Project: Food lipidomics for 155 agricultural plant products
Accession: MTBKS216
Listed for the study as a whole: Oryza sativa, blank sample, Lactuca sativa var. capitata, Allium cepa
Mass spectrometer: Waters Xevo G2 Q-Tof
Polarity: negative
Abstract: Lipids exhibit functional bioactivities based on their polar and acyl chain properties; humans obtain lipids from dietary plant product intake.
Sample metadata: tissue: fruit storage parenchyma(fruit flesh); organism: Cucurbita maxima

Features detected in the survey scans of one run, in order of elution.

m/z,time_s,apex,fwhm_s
1439.954,377,2.4e2,2
320.724,377,3.0e2,3
187.941,377,2.6e2,2
219.847,377,2.4e2,3
827.643,377,2.3e2,3
144.881,378,4.5e2,6
979.752,378,2.2e2,3
830.654,378,5.8e2,2
1441.935,378,3.6e2,2
194.924,378,2.9e2,2
136.051,379,2.1e2,5
926.636,379,3.8e2,3
123.056,379,2.5e2,2
756.673,379,1.9e2,2
896.647,380,6.6e2,3
898.647,380,4.2e2,2
767.425,380,3.8e2,4
694.451,380,3.8e2,2
727.656,380,3.5e2,2
1443.924,380,2.6e2,4
897.664,380,3.5e2,2
769.433,380,2.7e2,3
726.668,380,4.0e2,4
219.843,380,3.4e2,3
926.617,380,2.9e2,2
792.419,380,2.0e2,2
897.685,380,4.1e2,2
1056.773,380,1.9e2,2
106.041,381,3.1e2,5
754.435,381,2.0e2,4
927.617,381,3.2e2,3
790.410,381,2.6e2,1
673.478,381,1.9e2,2
485.289,381,4.4e2,2
697.499,381,3.0e2,3
913.618,381,1.9e2,2
789.401,382,5.1e2,5
221.841,382,5.0e2,2
716.635,382,3.9e2,2
896.629,382,3.1e2,2
123.054,382,2.1e2,3
768.413,382,2.0e2,3
124.052,382,1.9e2,1
322.715,382,3.8e2,4
160.843,382,2.3e2,5
756.447,382,1.8e2,5
868.616,383,2.2e2,2
767.417,383,4.1e2,5
739.669,383,3.5e2,2
1073.751,383,3.2e2,3
134.032,383,3.0e2,2
791.418,383,3.3e2,2
1125.713,383,2.4e2,3
697.474,383,4.6e2,2
738.657,383,3.4e2,4
800.530,383,2.6e2,4
1103.732,384,6.8e2,4
789.411,384,5.6e2,2
199.807,384,5.2e2,6
897.678,384,4.0e2,3
123.056,384,2.3e2,3
840.653,384,4.6e2,2
1441.914,384,4.0e2,5
769.438,384,2.8e2,2
1063.722,384,2.5e2,3
696.476,384,2.5e2,4
728.636,384,2.2e2,1
320.716,384,3.6e2,2
187.935,384,2.9e2,2
1068.756,385,5.8e2,2
1090.753,385,5.1e2,2
793.425,385,3.0e2,3
768.429,385,2.4e2,2
754.432,385,4.5e2,3
1104.706,385,2.9e2,2
142.883,385,5.8e2,3
672.472,385,4.4e2,2
1442.919,385,4.1e2,6
136.053,385,2.2e2,3
1063.701,386,2.7e2,2
148.045,386,2.5e2,2
789.394,386,4.1e2,2
160.847,386,2.4e2,2
768.411,386,2.0e2,2
142.879,386,4.0e2,1
840.631,386,2.9e2,2
182.837,387,1.8e2,1
1441.889,387,2.9e2,2
694.455,387,5.5e2,2
123.057,387,3.5e2,5
886.668,387,3.0e2,2
857.616,387,1.9e2,3
1006.751,388,6.0e2,2
769.427,388,3.2e2,3
872.639,388,2.5e2,2
868.612,388,3.4e2,2
673.478,388,3.1e2,1
732.429,388,2.5e2,3
952.641,388,2.3e2,4
866.676,388,1.9e2,4
199.804,388,6.6e2,5
142.886,388,3.0e2,2
756.448,388,2.5e2,2
884.629,388,2.3e2,4
856.673,388,5.6e2,3
144.882,388,4.0e2,6
162.840,388,3.3e2,2
139.006,389,2.6e2,3
1033.781,389,2.8e2,5
219.848,389,4.4e2,5
885.658,389,3.1e2,2
485.282,389,1.8e2,3
791.409,389,5.5e2,3
840.658,389,3.3e2,2
876.649,389,3.1e2,2
1443.904,390,4.9e2,2
160.843,390,3.0e2,3
699.494,390,2.3e2,2
858.630,390,3.8e2,2
221.842,390,3.2e2,4
733.447,390,1.9e2,2
727.410,390,1.8e2,4
767.413,391,5.0e2,3
672.469,391,4.9e2,4
320.719,391,3.8e2,2
790.438,391,2.0e2,2
912.612,391,2.0e2,2
322.716,391,5.4e2,2
182.838,392,3.8e2,2
699.470,392,2.2e2,3
884.646,392,4.1e2,2
769.418,392,3.6e2,2
697.496,392,3.0e2,3
791.399,392,2.7e2,2
130.043,392,2.3e2,5
127.054,392,2.0e2,1
107.027,392,2.0e2,3
694.445,392,4.9e2,2
697.486,392,4.8e2,3
1443.921,392,3.3e2,2
696.471,393,3.0e2,4
221.840,393,2.9e2,2
1444.947,393,2.7e2,2
755.434,393,1.9e2,3
910.657,393,3.9e2,2
698.479,393,3.7e2,2
318.715,393,3.1e2,2
694.454,394,5.5e2,2
587.503,394,2.3e2,3
219.847,394,4.0e2,8
898.664,394,2.5e2,2
485.288,394,4.9e2,2
768.433,394,1.9e2,3
870.618,395,3.6e2,6
134.037,395,3.4e2,4
187.943,395,3.4e2,5
844.674,395,3.2e2,4
940.631,395,2.7e2,4
162.838,395,2.0e2,3
199.805,396,4.5e2,2
124.050,396,3.8e2,2
767.421,396,3.7e2,2
877.653,396,3.6e2,2
182.836,396,2.9e2,1
1031.765,396,2.6e2,2
878.667,396,4.0e2,2
889.703,396,3.8e2,2
673.467,396,2.8e2,3
1444.922,397,5.7e2,3
769.429,397,5.0e2,2
144.883,397,4.8e2,3
1442.915,397,2.9e2,1
221.842,397,2.2e2,3
754.430,397,2.0e2,2
911.701,398,2.5e2,2
113.038,398,2.0e2,3
695.462,398,6.9e2,3
877.665,398,5.3e2,2
1008.785,398,2.8e2,1
134.040,398,2.2e2,2
1443.934,398,6.6e2,11
324.709,398,2.5e2,2
695.473,399,4.7e2,3
322.718,399,3.9e2,2
789.401,399,3.2e2,4
106.041,399,2.1e2,4
692.446,399,6.7e2,2
120.058,399,2.0e2,3
729.416,399,3.8e2,3
123.054,399,3.1e2,2
672.472,400,4.0e2,3
216.913,400,2.6e2,2
197.811,400,6.5e2,4
754.439,400,3.2e2,2
1070.778,400,1.8e2,1
732.460,401,4.9e2,2
199.814,401,4.4e2,1
729.425,401,1.9e2,6
692.438,401,6.7e2,2
146.879,401,1.9e2,2
767.405,401,4.5e2,2
142.883,401,4.3e2,2
106.041,402,2.5e2,2
769.439,402,2.3e2,5
694.450,402,5.7e2,3
871.634,402,2.1e2,3
162.844,402,2.6e2,4
672.458,403,4.4e2,2
110.041,403,3.8e2,2
257.818,403,3.1e2,1
124.051,403,5.0e2,2
485.279,403,2.6e2,1
727.408,403,4.2e2,1
137.036,403,3.2e2,3
868.683,403,3.1e2,4
144.881,404,3.8e2,3
160.841,404,2.4e2,4
755.423,404,2.4e2,4
195.809,404,6.2e2,2
216.906,404,2.0e2,1
187.936,404,2.3e2,2
737.448,404,2.0e2,2
698.489,405,3.3e2,4
199.812,405,3.0e2,2
884.637,405,2.5e2,3
727.418,405,4.1e2,1
1033.788,406,4.8e2,5
767.420,406,4.3e2,3
697.495,406,4.0e2,3
737.439,406,2.2e2,6
134.038,406,2.8e2,3
791.407,406,2.6e2,2
790.399,406,2.5e2,5
324.717,407,2.4e2,5
219.845,407,2.3e2,3
769.439,407,2.2e2,3
1036.770,407,2.1e2,2
870.632,407,2.9e2,3
160.841,407,2.2e2,2
123.055,407,4.3e2,2
142.883,407,3.2e2,3
1442.896,407,2.1e2,2
106.039,408,2.7e2,2
697.474,408,6.8e2,4
692.445,408,6.2e2,2
857.669,408,3.0e2,3
754.422,408,3.6e2,1
792.418,409,2.4e2,3
144.883,409,6.9e2,6
485.285,409,1.9e2,3
160.844,410,2.2e2,1
1034.782,410,2.0e2,1
221.837,410,2.0e2,3
127.053,410,2.0e2,2
216.917,410,2.5e2,2
769.450,410,2.8e2,2
793.415,410,2.0e2,2
187.944,411,2.1e2,2
1446.937,411,4.4e2,7
729.418,411,2.2e2,1
123.057,411,3.1e2,2
871.631,411,4.1e2,2
699.488,411,2.6e2,1
694.451,412,6.5e2,5
1447.929,412,3.3e2,3
793.433,412,1.9e2,3
697.483,413,5.0e2,7
318.720,413,2.5e2,2
201.797,413,2.0e2,3
1444.916,413,3.6e2,1
862.628,413,2.6e2,2
732.444,413,2.5e2,6
767.407,413,3.5e2,4
187.941,413,2.4e2,1
1444.943,413,3.8e2,3
255.822,413,1.8e2,2
755.429,414,2.6e2,2
139.012,414,2.6e2,2
754.409,414,2.2e2,2
322.712,414,4.8e2,3
142.882,414,3.5e2,3
219.849,414,2.3e2,5
856.667,414,1.9e2,2
106.040,414,3.0e2,3
169.876,415,2.9e2,2
769.432,415,2.8e2,4
137.011,415,2.1e2,1
221.843,415,3.1e2,3
1447.948,415,3.0e2,2
123.055,415,2.9e2,2
182.841,415,5.7e2,3
107.020,415,3.5e2,2
288.761,415,2.1e2,1
727.417,416,3.3e2,2
1443.957,416,2.9e2,1
194.926,416,1.9e2,1
756.445,416,3.2e2,1
791.413,417,3.9e2,1
698.489,417,2.2e2,2
673.476,417,1.9e2,2
767.423,417,4.1e2,3
219.848,417,2.7e2,2
124.052,417,2.2e2,4
696.465,417,5.8e2,2
123.057,417,2.6e2,4
136.053,417,3.7e2,2
137.038,417,2.1e2,2
127.050,418,2.5e2,2
137.010,418,2.0e2,3
201.958,418,3.2e2,2
257.820,418,2.1e2,2
324.716,418,3.2e2,1
106.038,418,3.0e2,1
199.801,418,2.7e2,3
791.406,418,3.8e2,1
221.839,418,3.8e2,2
673.468,418,3.3e2,3
142.884,419,4.1e2,2
793.423,419,2.6e2,2
732.442,419,3.7e2,2
729.408,419,2.8e2,4
698.478,419,2.3e2,1
160.839,419,3.4e2,2
123.059,419,3.5e2,3
162.841,419,2.5e2,6
694.454,420,6.4e2,2
199.808,420,3.9e2,4
1444.909,420,2.3e2,2
815.405,420,2.2e2,1
768.429,421,2.2e2,4
182.838,421,2.1e2,1
318.712,421,2.0e2,2
767.409,421,4.2e2,3
160.843,421,2.1e2,2
1445.957,421,4.2e2,4
756.443,421,3.0e2,3
791.403,421,2.6e2,4
195.814,422,6.2e2,2
1037.793,422,1.9e2,2
324.712,422,2.0e2,4
727.404,422,3.9e2,2
673.477,422,2.9e2,1
1447.943,423,3.5e2,3
916.732,423,2.6e2,2
120.059,423,2.5e2,1
697.480,423,5.8e2,4
727.386,423,2.5e2,2
485.284,423,1.9e2,1
146.878,424,5.9e2,1
160.845,424,3.0e2,2
915.732,424,2.9e2,4
767.423,424,4.1e2,2
136.050,424,2.2e2,3
698.487,425,4.3e2,1
139.007,425,3.1e2,2
802.559,425,1.9e2,2
106.043,425,3.1e2,2
121.043,425,2.4e2,3
733.438,425,2.2e2,3
195.815,426,5.7e2,3
767.419,426,4.9e2,2
673.485,426,2.8e2,3
1448.973,426,2.1e2,2
127.050,426,1.9e2,2
727.398,426,1.8e2,2
106.039,426,3.0e2,1
142.882,426,2.9e2,4
768.420,426,3.4e2,2
169.873,427,2.1e2,2
187.944,427,2.0e2,4
199.803,427,4.7e2,2
785.603,427,2.7e2,1
123.057,427,2.6e2,3
727.413,427,1.9e2,2
756.443,427,2.5e2,4
696.468,428,4.1e2,4
1446.947,428,2.9e2,2
123.051,428,4.9e2,3
134.035,428,4.7e2,2
697.497,429,2.7e2,3
107.028,429,2.1e2,1
216.908,429,2.1e2,1
430.626,430,3.8e2,2
673.469,430,2.8e2,4
322.718,430,4.1e2,3
791.408,430,3.6e2,1
106.042,430,3.0e2,6
732.443,431,4.6e2,4
789.404,431,4.7e2,7
199.802,431,4.5e2,2
727.408,431,3.8e2,2
142.880,431,2.6e2,3
160.845,432,2.1e2,2
791.415,432,5.2e2,3
110.040,432,2.0e2,3
769.430,432,3.4e2,5
697.477,433,5.9e2,5
219.849,433,3.2e2,4
324.716,433,2.8e2,4
123.058,433,2.9e2,1
